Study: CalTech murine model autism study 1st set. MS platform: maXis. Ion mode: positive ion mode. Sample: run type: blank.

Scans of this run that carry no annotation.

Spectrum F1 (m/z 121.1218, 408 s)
79.0207	10
79.0737	29
80.0783	9
86.0074	22
88.0206	9
95.0101	13
95.0487	4
103.1130	32
104.0085	8
104.1124	7
106.0126	8
107.0177	10
110.0184	8
110.0630	8
116.0243	9
118.0242	100
121.1204	36

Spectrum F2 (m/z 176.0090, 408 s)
91.0543	5
116.0041	59
125.0082	53
126.0145	18
132.9607	10
133.0968	9
136.9744	10
137.0056	15
144.9873	13
146.0038	100
146.1781	5
154.9980	15
156.0124	12
157.1132	11
158.0847	6

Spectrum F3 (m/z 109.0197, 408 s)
86.0055	49
86.9921	36
87.0053	92
95.0098	34
96.0080	100
98.0143	39
106.0151	30

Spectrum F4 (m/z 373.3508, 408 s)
95.0126	7
117.0729	19
126.9916	6
136.8973	8
147.0612	6
215.1855	7
220.9617	6
232.9518	8
310.9541	9
314.1928	8
331.3005	100
332.2760	7
332.3053	43
333.3114	8
349.3118	8
350.3117	9
356.0952	12
359.7880	12

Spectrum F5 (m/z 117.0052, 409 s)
88.9355	100

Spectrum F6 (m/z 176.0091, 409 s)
79.0237	9
89.9898	9
104.0173	9
107.0009	11
116.0056	6
119.0479	9
125.0106	17
133.8919	8
137.0019	6
137.1159	4
137.1563	8
137.9838	6
139.1100	4
146.0069	100
153.0540	4
176.0126	7

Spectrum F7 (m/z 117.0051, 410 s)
78.0044	70
104.9990	74
117.0056	100

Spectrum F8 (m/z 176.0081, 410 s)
97.1006	9
116.0057	36
125.0110	39
125.9920	8
126.0074	9
134.9772	8
137.0015	9
139.1813	9
146.0069	100
147.0078	9
149.9872	8
155.0101	8
156.9627	11

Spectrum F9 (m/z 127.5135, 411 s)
81.0713	7
84.9568	9
95.0125	8
101.0725	6
107.0002	6
108.0035	18
114.9765	7
116.0065	50
116.9734	5
117.0054	100
118.0033	9
123.9909	10
124.9838	6
125.0097	47
125.9908	8

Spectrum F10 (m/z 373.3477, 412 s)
99.0630	21
132.0921	14
136.0919	11
154.9861	12
166.0515	14
208.0230	13
250.9450	15
264.1122	14
268.0060	11
313.3017	22
313.9702	14
331.3035	100
332.3048	25
333.2985	14
335.6924	16
342.6936	11
349.3110	42
354.2583	14

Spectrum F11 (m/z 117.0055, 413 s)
78.0142	18
97.9883	42
106.0226	83
106.9950	48
117.0067	100

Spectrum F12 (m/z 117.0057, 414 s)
92.9436	31
98.9770	47
102.9442	50
107.0005	32
117.0040	100

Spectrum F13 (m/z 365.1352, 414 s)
79.0229	12
100.1210	11
121.0346	14
127.1477	10
149.0184	10
152.9859	11
156.0322	11
159.0516	10
203.1467	10
203.2523	13
233.0017	10
255.1200	10
283.1601	13
284.9862	10
304.1101	14
327.1821	11
363.2393	13
365.1343	100

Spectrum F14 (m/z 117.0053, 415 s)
98.9876	46
117.0051	100

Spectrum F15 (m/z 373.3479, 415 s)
85.1022	9
131.0925	8
133.0312	9
149.1002	10
155.1049	10
207.1199	11
212.1447	11
215.1804	8
264.2404	7
312.2621	8
330.7924	9
331.3019	100
332.3024	14
333.3042	10
346.8877	14
349.3179	12
353.2498	9
358.1123	10

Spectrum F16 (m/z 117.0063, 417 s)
80.0251	22
92.9478	14
111.9679	27
117.0052	100

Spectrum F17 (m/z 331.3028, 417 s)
113.0775	23
117.0712	18
125.0363	15
149.0553	10
194.9939	19
237.0216	10
252.9638	12
253.0818	13
254.9900	21
270.0959	11
277.1147	13
293.2657	11
313.1925	11
314.0924	12
315.0826	12
329.1594	10
329.2395	20
331.2995	100

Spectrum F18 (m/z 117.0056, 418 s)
78.9978	19
92.9455	22
95.0098	20
98.9759	16
107.0006	25
115.0247	23
117.0064	100

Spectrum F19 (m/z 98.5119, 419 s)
87.0105	100
88.0076	66
95.9967	55
96.0090	60

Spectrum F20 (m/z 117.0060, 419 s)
79.0228	49
117.0077	100

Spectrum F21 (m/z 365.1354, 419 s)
79.0235	9
80.0206	8
158.0899	11
200.1131	8
246.9369	6
267.3030	8
270.8787	8
281.0212	11
281.9524	9
287.9908	6
297.1422	6
307.0845	6
317.9916	7
320.2052	8
320.2699	11
363.1888	12
363.2487	9
365.1358	100

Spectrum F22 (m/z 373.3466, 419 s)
75.0263	6
109.1006	6
121.0250	6
131.0518	6
135.1144	6
147.0831	11
220.9116	6
250.9332	6
270.1593	6
271.9030	6
313.2859	14
314.2898	6
331.1063	7
331.3049	100
332.3074	43
334.3208	6
349.3104	43
355.2583	7

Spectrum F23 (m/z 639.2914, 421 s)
169.0322	5
278.1183	6
292.0539	7
304.9242	8
307.2728	6
310.3241	6
311.2578	14
311.9703	5
313.2710	100
314.2756	24
322.1724	5
362.0580	5
380.3633	5
383.0541	9
468.7782	6
526.4146	5
557.3295	6
623.2839	5

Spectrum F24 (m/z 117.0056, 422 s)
76.9302	13
103.9551	14
104.9941	18
107.9969	20
115.0234	12
117.0050	100

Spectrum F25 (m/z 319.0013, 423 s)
103.8595	22
134.1077	14
156.0023	11
162.9737	36
164.9694	12
172.0336	12
180.9860	74
198.9910	21
204.8738	11
212.9848	11
220.2120	14
229.1598	11
233.1505	10
237.1408	14
240.9849	100
243.1987	10
259.0035	26
275.0234	12

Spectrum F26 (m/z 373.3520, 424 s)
77.0059	10
118.0745	9
131.0846	18
133.1040	13
147.1037	10
176.9615	9
181.0807	13
218.1171	10
267.7296	10
290.9318	13
313.2913	14
331.2374	11
331.3020	100
332.3033	22
340.1531	11
349.3076	14
355.2130	9
371.1323	11

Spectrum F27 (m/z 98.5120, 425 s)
95.0109	42
95.5109	13
96.0103	14
98.5110	100

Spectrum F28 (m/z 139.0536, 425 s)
78.9991	9
79.0220	100
80.0245	10
80.9482	7
106.9951	5
107.9993	6
110.0710	5
115.0062	9
115.9698	6
115.9803	7
116.0050	56
116.1563	12
117.0048	24
121.0411	3
125.0101	46
126.0075	5
134.0183	6

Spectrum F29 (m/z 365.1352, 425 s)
99.1144	8
119.0128	8
127.1487	10
134.9880	12
151.1028	8
161.0773	12
213.0126	9
214.0323	11
226.9561	10
247.0917	10
286.1785	10
290.2921	10
304.0641	10
320.9559	14
327.0871	9
344.8685	11
352.3011	9
365.1321	100

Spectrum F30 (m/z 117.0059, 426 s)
92.9485	51
104.0152	34
117.0047	100

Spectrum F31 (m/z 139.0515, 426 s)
79.0213	52
86.0034	7
107.0017	16
116.0046	100
116.9695	8
117.0056	23
125.0100	97
126.0078	16
127.0004	6
139.0520	4

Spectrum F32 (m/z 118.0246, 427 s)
78.0075	57
112.9625	73
116.0052	100
116.0246	87

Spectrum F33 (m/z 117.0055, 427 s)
104.9929	11
117.0045	100

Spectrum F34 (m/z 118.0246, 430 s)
101.0589	62
101.0976	74
108.0189	100
116.0052	92

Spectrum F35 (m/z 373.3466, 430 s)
77.0050	13
113.0674	8
117.0726	16
118.0765	7
131.0872	11
135.0845	8
147.0819	16
288.0997	8
312.9612	8
313.2895	13
331.3053	100
332.2964	28
349.2803	9
349.3189	21
354.3122	9
355.2522	9
359.7786	8
371.6551	8

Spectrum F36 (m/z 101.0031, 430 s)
84.0818	42
88.0244	48
90.9510	21
97.0263	15
101.0025	100

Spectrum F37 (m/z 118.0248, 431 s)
107.9956	17
113.9460	10
116.0074	100

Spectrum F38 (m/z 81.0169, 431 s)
80.0250	55
81.0181	100

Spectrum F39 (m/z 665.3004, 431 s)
136.0589	14
155.0078	21
229.0437	8
234.9724	5
309.0144	6
337.2277	5
337.2718	8
339.2910	100
340.2915	26
341.3038	7
381.2171	5
391.3077	5
475.2950	7
536.7374	5
647.2861	8
662.2703	13
663.7238	6
665.3024	17

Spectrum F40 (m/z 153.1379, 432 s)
74.9299	23
134.9779	15
153.1384	100

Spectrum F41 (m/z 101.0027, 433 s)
84.0800	33
88.0243	100
93.8978	14
95.9954	21
97.0262	64
101.0024	97

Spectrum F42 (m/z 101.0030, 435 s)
84.0794	9
88.0232	48
96.9484	8
97.0287	40
101.0042	100

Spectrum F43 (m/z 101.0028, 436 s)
76.9990	12
79.0194	17
84.0826	29
88.0245	38
90.0238	9
95.0093	9
97.0273	32
101.0034	100

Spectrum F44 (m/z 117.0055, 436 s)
79.0292	8
92.9458	13
117.0029	100

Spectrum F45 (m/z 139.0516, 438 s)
79.0215	100
116.0049	91
116.1083	10
117.0042	15
119.0151	9
120.0477	10
125.0102	93
126.0082	12
127.0052	12
128.0199	7
131.9770	8
134.0169	8

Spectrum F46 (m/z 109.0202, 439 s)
79.0177	6
87.0059	100
90.9525	7
94.9935	18
95.0086	17
96.0070	61
98.0158	11
99.0149	12
105.0129	14
109.0188	7

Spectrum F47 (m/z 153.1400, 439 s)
93.0518	10
149.9926	17
153.1398	100

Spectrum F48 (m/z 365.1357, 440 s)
89.0603	7
151.0935	8
157.0956	6
179.1367	8
203.1499	7
224.9028	9
247.0168	16
254.8820	12
299.9133	8
306.1919	7
307.0711	7
311.3146	9
320.3176	5
334.2006	7
341.1381	6
355.7018	12
362.8115	10
365.1362	100

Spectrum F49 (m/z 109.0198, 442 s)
86.0079	20
87.0067	100
96.0097	52
98.0141	76
99.0158	33
100.0195	17

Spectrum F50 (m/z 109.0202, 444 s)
76.9974	37
77.9976	33
87.0036	99
95.0111	79
96.0115	100
96.8650	31
98.0141	67
98.0843	37
99.0572	41
99.9460	23
100.1140	28
100.9824	37
109.0213	72

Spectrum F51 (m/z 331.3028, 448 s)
79.0228	12
117.0762	7
127.0974	6
128.9569	6
147.0823	10
163.0946	6
196.9780	6
234.0867	11
238.9643	7
254.9908	17
271.0213	8
272.0718	12
291.1564	8
302.9998	8
313.2949	32
314.0818	26
314.2723	7
331.3024	100

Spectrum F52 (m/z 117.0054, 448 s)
79.0202	43
107.0026	54
117.0079	100

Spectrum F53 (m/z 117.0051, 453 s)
90.9494	43
106.9993	95
117.0048	100

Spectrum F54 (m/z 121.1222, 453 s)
79.0758	54
86.0032	21
95.0084	24
103.1098	100
104.1133	11
107.0205	18
109.0205	17
118.0229	76
119.0216	28
121.1209	59

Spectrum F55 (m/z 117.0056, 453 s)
88.0761	21
95.0094	15
97.9506	17
108.0012	24
117.0048	100

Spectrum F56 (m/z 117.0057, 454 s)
89.9626	89
100.0765	89
110.9563	62
117.0037	100

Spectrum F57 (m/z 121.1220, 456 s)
79.0210	37
79.0754	100
88.0225	38
95.0055	16
97.0284	16
98.0923	23
103.1095	18
104.0138	19
104.9756	13
105.0463	14
107.0188	29
109.0211	36
118.0252	30
121.1217	36

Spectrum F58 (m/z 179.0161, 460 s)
81.0658	8
91.0551	3
101.0031	100
102.0907	7
119.0149	9
119.0505	22
148.0041	8
152.9604	6
159.0368	8

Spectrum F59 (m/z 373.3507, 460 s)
75.0277	9
77.0060	8
90.9769	6
95.0181	8
103.0428	6
149.0988	6
261.2543	6
313.2035	19
313.2899	11
330.9597	6
331.3011	100
332.3093	50
333.3146	7
349.3125	8
350.2555	6
351.9530	8
355.2721	9
369.3117	8

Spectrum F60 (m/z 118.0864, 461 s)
117.0358	5
117.0567	4
117.9663	6
118.0858	100

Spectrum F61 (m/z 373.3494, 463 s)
95.0196	6
101.0399	5
121.0294	6
131.0882	8
141.1092	6
149.8475	5
159.1205	6
168.1012	6
177.0766	5
240.2624	6
314.7575	8
331.2248	8
331.3029	100
332.2426	5
332.3105	40
333.2531	5
345.7071	5
349.3123	15

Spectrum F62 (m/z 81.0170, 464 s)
76.5172	8
81.0173	100

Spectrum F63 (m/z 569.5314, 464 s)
129.1042	4
191.1186	3
270.2791	3
293.2074	3
317.2487	4
318.2545	4
325.0131	4
382.9418	3
416.7182	3
427.0921	3
446.1495	3
514.4131	3
531.6359	3
540.4015	3
546.5057	4
553.3651	3
553.5615	3
569.5319	100

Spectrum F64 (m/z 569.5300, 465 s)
95.0842	7
109.0974	7
145.0739	7
152.9960	7
170.9628	7
221.2301	6
223.0514	5
227.0155	6
332.3061	5
446.7931	6
459.9230	6
511.3150	6
527.2798	8
546.4758	6
555.3808	6
567.0308	6
567.3905	10
569.5328	100

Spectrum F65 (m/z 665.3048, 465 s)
75.9016	6
136.0617	9
155.0105	14
165.0885	8
171.0189	11
277.2656	6
337.2769	18
339.2878	100
340.2956	14
401.0571	6
493.3038	8
502.3661	6
647.2562	12
647.2916	12
662.4881	18
663.4856	14
663.5228	7
665.3053	10

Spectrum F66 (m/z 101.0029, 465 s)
79.0166	5
84.0803	16
88.0049	22
88.0234	47
88.0945	7
89.9999	9
90.9505	10
97.0268	26
101.0035	100

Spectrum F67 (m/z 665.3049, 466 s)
101.0019	6
136.0656	14
155.0130	11
229.0549	18
234.9791	10
247.0564	19
309.0073	9
337.2704	25
339.2436	17
339.2869	100
340.2997	16
402.0674	7
647.2889	19
662.5057	11
663.3561	7
663.4422	17
663.6404	7
665.2977	29

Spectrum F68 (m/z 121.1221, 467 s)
79.0215	30
79.0752	100
81.0211	20
86.0046	21
95.0099	70
96.9909	23
103.0943	19
103.1147	37
107.0172	51
108.0114	20
109.0162	87
118.0279	53
121.1251	57

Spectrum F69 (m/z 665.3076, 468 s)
136.0644	13
155.0188	21
173.0199	17
229.0472	13
235.2047	9
244.9631	9
249.0729	10
290.9857	9
291.0164	9
330.9966	9
339.2869	100
340.2918	22
341.2963	13
349.0011	12
645.2543	9
648.3406	9
663.3015	14
665.2980	25

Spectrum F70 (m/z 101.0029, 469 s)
79.0181	11
88.0250	45
97.0270	42
98.0055	11
101.0025	100

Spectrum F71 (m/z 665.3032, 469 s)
133.0880	14
135.1192	20
137.0602	19
155.0115	42
211.0318	16
234.9768	36
247.0569	33
251.1844	15
337.2747	15
339.2899	100
340.2888	32
341.3060	19
479.2599	15
647.2952	29
648.3048	15
662.4777	23
662.5302	14
663.3032	17

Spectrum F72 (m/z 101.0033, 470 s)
84.0812	15
88.0229	34
97.0085	5
97.0282	28
98.0072	9
101.0030	100

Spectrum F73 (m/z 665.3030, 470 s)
136.0609	10
155.0077	18
156.0168	9
232.0266	7
234.9773	9
247.0564	12
248.0583	11
309.0124	14
337.2833	13
338.2806	7
339.2877	100
340.2922	23
341.3134	10
476.2898	7
647.3046	8
662.4584	11
662.5037	9
665.3050	13

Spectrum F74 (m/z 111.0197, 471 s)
87.0039	65
88.0017	21
88.0211	81
89.0001	16
96.0092	100
97.0118	29
99.0158	24
99.9494	13
105.0124	16
106.0157	80
107.0105	30
108.0181	14
109.0187	14
